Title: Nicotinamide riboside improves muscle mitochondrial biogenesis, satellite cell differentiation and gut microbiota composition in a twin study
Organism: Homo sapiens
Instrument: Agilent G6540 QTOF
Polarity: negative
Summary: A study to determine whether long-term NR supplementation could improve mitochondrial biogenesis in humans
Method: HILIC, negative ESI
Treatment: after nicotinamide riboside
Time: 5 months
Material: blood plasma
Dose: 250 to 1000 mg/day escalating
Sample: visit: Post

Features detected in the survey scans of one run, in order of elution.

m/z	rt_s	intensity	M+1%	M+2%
376.989	186	1.3e3	-	-
408.995	186	1.2e3	-	-
390.993	186	1.2e3	-	-
414.999	186	1.1e3	-	-
341.002	186	9.5e2	-	-
600.995	186	8.7e2	-	-
370.993	186	8.7e2	-	-
885.004	186	8.5e2	-	-
584.997	186	8.5e2	-	-
490.995	186	1.1e3	-	-
458.993	186	1.0e3	-	-
510.999	186	1.0e3	-	-
350.993	186	1.0e3	-	-
368.990	186	9.6e2	-	-
698.994	186	8.6e2	-	-
392.997	186	8.4e2	-	-
514.997	187	9.5e2	-	-
354.994	187	9.2e2	-	-
435.001	187	9.0e2	-	-
487.000	187	9.0e2	-	-
677.002	187	8.9e2	-	-
532.997	187	8.5e2	-	-
540.998	187	8.3e2	-	-
560.993	187	8.1e2	-	-
316.988	188	1.1e3	-	-
566.998	188	9.1e2	-	-
614.992	188	8.7e2	-	-
196.947	189	1.2e3	-	-
1052.538	190	1.3e3	58	98
1222.455	190	9.4e2	-	-
1138.495	191	1.2e3	-	-
1136.496	191	1.2e3	-	-
1220.458	191	1.0e3	-	-
1390.380	191	1.2e3	50	41
1474.344	191	8.2e2	-	-
1306.419	192	9.1e2	43	-
382.843	192	1.2e3	-	-
466.804	192	1.0e3	-	-
120.928	195	1.2e3	-	-
390.998	195	1.1e3	-	-
458.994	196	1.1e3	-	-
392.996	196	9.0e2	-	-
608.990	196	8.8e2	-	-
518.992	196	8.4e2	-	-
376.994	196	8.3e2	-	-
546.996	196	8.2e2	-	-
336.991	196	8.1e2	-	-
112.897	197	1.1e3	-	-
1008.074	197	1.0e3	-	-
1000.084	197	9.1e2	-	-
706.354	197	8.4e2	-	-
480.999	202	9.9e2	-	-
454.997	202	1.2e3	-	-
530.998	202	1.2e3	-	-
538.996	202	1.1e3	-	-
484.557	202	9.1e2	-	-
408.627	202	9.1e2	-	-
704.352	202	8.9e2	-	-
722.998	202	8.5e2	-	-
334.694	203	1.3e3	-	-
426.987	203	1.3e3	-	-
258.765	203	1.2e3	-	-
498.996	203	1.2e3	-	-
252.992	203	1.2e3	-	-
631.001	203	1.1e3	-	-
687.008	203	1.1e3	-	-
386.991	203	1.1e3	-	-
442.995	203	1.1e3	-	-
524.997	203	1.0e3	-	-
162.839	203	1.0e3	-	-
480.561	203	9.7e2	-	-
582.996	203	9.5e2	-	-
646.992	203	9.5e2	-	-
330.699	203	9.3e2	-	-
399.003	203	9.0e2	-	-
552.998	203	8.5e2	-	-
961.003	203	8.4e2	-	-
254.989	203	8.2e2	-	-
472.997	203	1.3e3	-	-
1002.084	203	1.2e3	-	-
348.996	203	1.2e3	-	-
430.994	203	1.2e3	-	-
194.990	203	1.2e3	-	-
256.767	203	1.2e3	-	-
482.558	203	1.1e3	-	-
632.420	203	1.1e3	-	-
691.001	203	1.1e3	-	-
230.987	203	1.1e3	-	-
418.998	203	1.0e3	-	-
378.999	203	9.8e2	-	-
562.997	203	9.8e2	-	-
1008.073	203	9.2e2	-	-
603.002	203	9.2e2	-	-
554.494	203	9.1e2	111	-
584.994	203	9.0e2	-	-
693.007	203	9.0e2	-	-
306.996	203	8.9e2	-	-
396.998	203	8.9e2	-	-
569.004	203	8.7e2	-	-
732.998	203	8.5e2	-	-
716.999	203	8.1e2	-	-
362.990	203	8.0e2	-	-
318.990	204	1.2e3	-	-
450.997	204	1.2e3	-	-
616.997	204	1.1e3	-	-
514.997	204	1.1e3	-	-
402.993	204	1.1e3	-	-
705.000	204	1.0e3	-	-
520.996	204	1.0e3	-	-
711.000	204	1.0e3	-	-
630.423	204	1.0e3	-	-
701.002	204	9.9e2	-	-
434.997	204	9.9e2	-	-
421.000	204	9.8e2	-	-
579.003	204	9.7e2	-	-
250.988	204	9.6e2	-	-
590.993	204	9.4e2	-	-
609.000	204	9.3e2	-	-
673.006	204	8.6e2	-	-
777.008	204	8.2e2	-	-
782.285	204	8.2e2	-	-
801.009	204	8.0e2	-	-
654.999	205	1.3e3	-	-
556.492	205	1.3e3	-	-
260.762	205	1.2e3	-	-
566.998	205	1.2e3	-	-
396.992	205	1.2e3	-	-
490.996	205	1.2e3	-	-
336.995	205	1.1e3	-	-
352.992	205	1.1e3	-	-
564.998	205	1.1e3	-	-
620.997	205	1.1e3	-	-
518.997	205	1.1e3	-	-
502.997	205	1.1e3	-	-
536.995	205	1.0e3	-	-
648.999	205	1.0e3	-	-
250.995	205	1.0e3	-	-
769.003	205	9.8e2	-	-
242.989	205	9.6e2	-	-
285.000	205	9.6e2	-	-
597.003	205	9.4e2	-	-
426.997	205	9.2e2	-	-
840.999	205	8.7e2	-	-
380.996	205	8.7e2	-	-
593.002	205	8.6e2	-	-
468.998	205	8.5e2	-	-
591.001	205	8.5e2	-	-
644.999	205	8.1e2	-	-
294.986	205	1.2e3	-	-
360.994	205	1.2e3	-	-
458.990	205	1.1e3	-	-
448.996	205	1.1e3	-	-
550.998	205	1.1e3	-	-
532.998	205	1.1e3	-	-
587.003	205	1.0e3	-	-
470.998	205	1.0e3	-	-
775.008	205	1.0e3	-	-
388.992	205	1.0e3	-	-
634.999	205	1.0e3	-	-
802.997	205	9.1e2	-	-
743.007	205	8.9e2	-	-
781.002	205	8.9e2	-	-
568.993	205	8.8e2	-	-
280.990	205	8.2e2	-	-
704.359	205	8.1e2	-	-
708.352	205	8.1e2	-	-
466.998	206	1.1e3	-	-
228.991	206	1.1e3	-	-
715.003	206	1.1e3	-	-
558.490	206	1.0e3	89	-
457.000	206	1.0e3	-	-
576.998	206	9.7e2	-	-
640.998	206	9.6e2	-	-
613.001	206	9.5e2	-	-
404.992	206	9.3e2	-	-
749.000	206	9.2e2	-	-
510.997	206	9.1e2	-	-
352.987	206	9.0e2	-	-
742.996	206	8.4e2	-	-
771.005	206	8.3e2	-	-
756.995	206	8.3e2	-	-
869.000	206	8.2e2	-	-
302.989	206	1.3e3	-	-
572.999	206	1.2e3	-	-
344.989	206	1.2e3	-	-
494.996	206	1.1e3	-	-
366.996	206	1.0e3	-	-
499.002	206	1.0e3	-	-
370.992	206	9.8e2	-	-
697.001	206	9.2e2	-	-
675.001	206	8.9e2	-	-
574.995	206	8.7e2	-	-
405.000	206	8.3e2	-	-
594.999	207	1.2e3	-	-
540.994	207	1.2e3	-	-
615.000	207	1.2e3	-	-
610.998	207	1.1e3	-	-
316.996	207	1.1e3	-	-
390.995	207	1.1e3	-	-
534.991	207	1.1e3	-	-
336.992	207	1.1e3	-	-
548.999	207	1.1e3	-	-
647.002	207	1.0e3	-	-
528.998	207	1.0e3	-	-
602.989	207	1.0e3	-	-
578.997	207	9.8e2	-	-
552.993	207	9.4e2	-	-
581.002	207	8.8e2	-	-
592.990	207	8.4e2	-	-
939.006	207	8.2e2	-	-
360.990	207	8.2e2	-	-
632.998	208	1.3e3	-	-
394.993	208	1.2e3	-	-
354.989	208	1.2e3	-	-
619.001	208	1.2e3	-	-
418.992	208	1.2e3	-	-
661.004	208	1.1e3	-	-
324.992	208	1.1e3	-	-
665.001	208	1.1e3	-	-
721.003	208	1.1e3	-	-
596.993	208	1.1e3	-	-
256.986	208	1.0e3	-	-
643.002	208	9.8e2	-	-
751.003	208	9.4e2	-	-
306.999	208	9.2e2	-	-
626.998	208	9.1e2	-	-
719.002	208	9.0e2	-	-
680.997	208	8.7e2	-	-
650.999	208	8.6e2	50	-
738.996	208	8.4e2	-	-
796.996	208	8.3e2	-	-
336.691	208	8.2e2	-	-
598.999	208	1.2e3	-	-
468.992	208	1.1e3	-	-
795.008	208	9.1e2	-	-
986.104	208	8.9e2	-	-
426.993	209	1.2e3	-	-
340.998	209	1.1e3	-	-
663.002	209	1.1e3	-	-
466.991	209	1.1e3	-	-
682.997	209	1.0e3	-	-
566.993	209	9.9e2	-	-
809.006	209	9.0e2	-	-
744.999	209	9.0e2	-	-
639.000	209	8.8e2	-	-
727.010	209	8.1e2	-	-
637.000	210	1.1e3	-	-
296.998	210	1.1e3	-	-
460.999	210	1.0e3	-	-
320.991	210	1.0e3	-	-
595.006	210	9.9e2	-	-
827.004	210	8.8e2	-	-
845.002	210	8.3e2	-	-
855.007	210	8.2e2	-	-
787.002	210	8.2e2	-	-
484.994	210	1.3e3	-	-
570.998	210	1.2e3	-	-
693.000	210	1.1e3	-	-
290.991	210	9.6e2	-	-
342.989	211	1.0e3	-	-
607.004	211	9.1e2	-	-
574.997	211	8.9e2	-	-
700.996	211	8.2e2	-	-
368.997	211	1.2e3	-	-
418.995	211	1.2e3	-	-
284.998	211	1.1e3	-	-
542.996	211	1.0e3	-	-
392.991	211	9.9e2	-	-
707.001	211	9.5e2	-	-
676.996	211	9.4e2	-	-
474.996	211	9.3e2	-	-
685.000	211	9.1e2	-	-
659.002	211	8.9e2	-	-
506.992	211	8.4e2	-	-
597.002	212	1.1e3	-	-
446.998	212	1.1e3	-	-
601.001	212	1.1e3	-	-
442.992	212	1.0e3	-	-
250.993	212	9.8e2	-	-
346.994	212	9.1e2	-	-
747.000	212	8.8e2	-	-
236.981	212	8.1e2	-	-
332.997	213	1.2e3	-	-
612.993	213	1.1e3	-	-
380.997	213	9.7e2	-	-
508.997	213	9.6e2	-	-
582.999	213	8.8e2	-	-
887.008	213	8.2e2	-	-
486.997	213	1.1e3	-	-
634.993	213	1.1e3	-	-
548.993	213	1.0e3	-	-
412.998	213	9.8e2	-	-
667.003	213	8.7e2	-	-
546.993	213	8.1e2	-	-
726.999	213	8.1e2	-	-
414.998	214	9.9e2	-	-
316.995	214	8.6e2	-	-
695.003	214	1.1e3	-	-
412.991	214	9.5e2	-	-
124.991	214	9.0e2	-	-
258.999	214	9.0e2	-	-
383.002	214	8.9e2	-	-
410.994	214	8.7e2	-	-
378.995	214	8.2e2	-	-
472.997	215	1.1e3	-	-
508.991	215	1.1e3	-	-
434.995	215	1.0e3	-	-
496.996	215	9.6e2	-	-
468.993	216	1.1e3	-	-
298.995	216	9.6e2	-	-
449.003	216	9.4e2	-	-
338.994	216	8.8e2	-	-
280.987	216	8.6e2	-	-
623.000	216	1.2e3	-	-
524.998	216	9.1e2	-	-
807.007	216	8.9e2	-	-
366.999	216	8.9e2	-	-
590.994	216	8.9e2	-	-
364.990	216	8.7e2	-	-
713.007	216	8.6e2	-	-
625.000	217	1.1e3	-	-
348.997	217	9.5e2	-	-
500.997	217	1.2e3	-	-
541.000	217	1.0e3	-	-
645.001	217	8.2e2	-	-
534.997	218	1.3e3	-	-
466.996	218	1.1e3	-	-
430.997	218	1.1e3	-	-
434.994	218	1.0e3	-	-
583.001	218	9.8e2	-	-
400.998	218	9.6e2	-	-
768.999	218	8.9e2	-	-
755.003	218	8.8e2	-	-
693.005	218	8.5e2	-	-
560.998	219	1.1e3	-	-
522.994	219	1.0e3	-	-
487.003	219	1.0e3	-	-
426.992	219	9.5e2	-	-
503.003	219	9.0e2	-	-
943.001	219	8.4e2	-	-
368.996	219	1.2e3	-	-
488.998	219	1.2e3	-	-
689.000	219	1.2e3	-	-
410.997	219	1.1e3	-	-
470.998	219	1.0e3	-	-
526.990	219	1.0e3	-	-
513.001	220	1.1e3	-	-
334.991	220	1.1e3	-	-
553.000	220	9.8e2	-	-
644.993	220	9.7e2	-	-
244.991	220	9.4e2	-	-
346.992	220	9.3e2	-	-
671.001	220	9.1e2	-	-
442.996	220	8.6e2	-	-
741.003	220	8.2e2	-	-
362.992	221	9.3e2	-	-
392.989	221	9.2e2	-	-
292.989	221	8.9e2	-	-
592.999	221	8.7e2	-	-
987.005	221	8.2e2	-	-
727.012	221	8.1e2	-	-
316.997	221	1.0e3	-	-
348.991	221	9.7e2	-	-
402.991	221	9.1e2	-	-
711.000	221	9.0e2	-	-
605.003	222	1.2e3	-	-
242.989	222	9.7e2	-	-
775.005	222	9.1e2	-	-
702.999	222	9.1e2	-	-
446.996	222	8.4e2	-	-
753.002	222	8.2e2	-	-
186.104	222	1.2e3	-	-
579.004	222	9.3e2	-	-
645.002	222	8.9e2	-	-
478.998	222	8.6e2	-	-
837.004	222	8.3e2	-	-
865.007	222	8.3e2	-	-
745.002	222	8.2e2	-	-
731.003	223	1.1e3	-	-
372.995	223	1.1e3	-	-
352.991	223	1.0e3	-	-
412.998	223	9.4e2	-	-
635.002	223	9.2e2	-	-
460.992	223	8.8e2	-	-
357.053	223	8.7e2	-	-
536.995	223	8.1e2	-	-
520.998	224	9.2e2	-	-
502.996	224	9.2e2	-	-
738.998	224	9.0e2	-	-
537.005	224	8.9e2	-	-
596.994	224	8.6e2	-	-
843.007	224	8.5e2	-	-
330.994	224	8.1e2	-	-
648.999	224	1.3e3	-	-
480.996	224	1.0e3	-	-
474.992	224	8.8e2	-	-
473.000	225	1.2e3	-	-
478.996	225	1.1e3	-	-
444.996	225	9.7e2	-	-
334.986	225	9.5e2	-	-
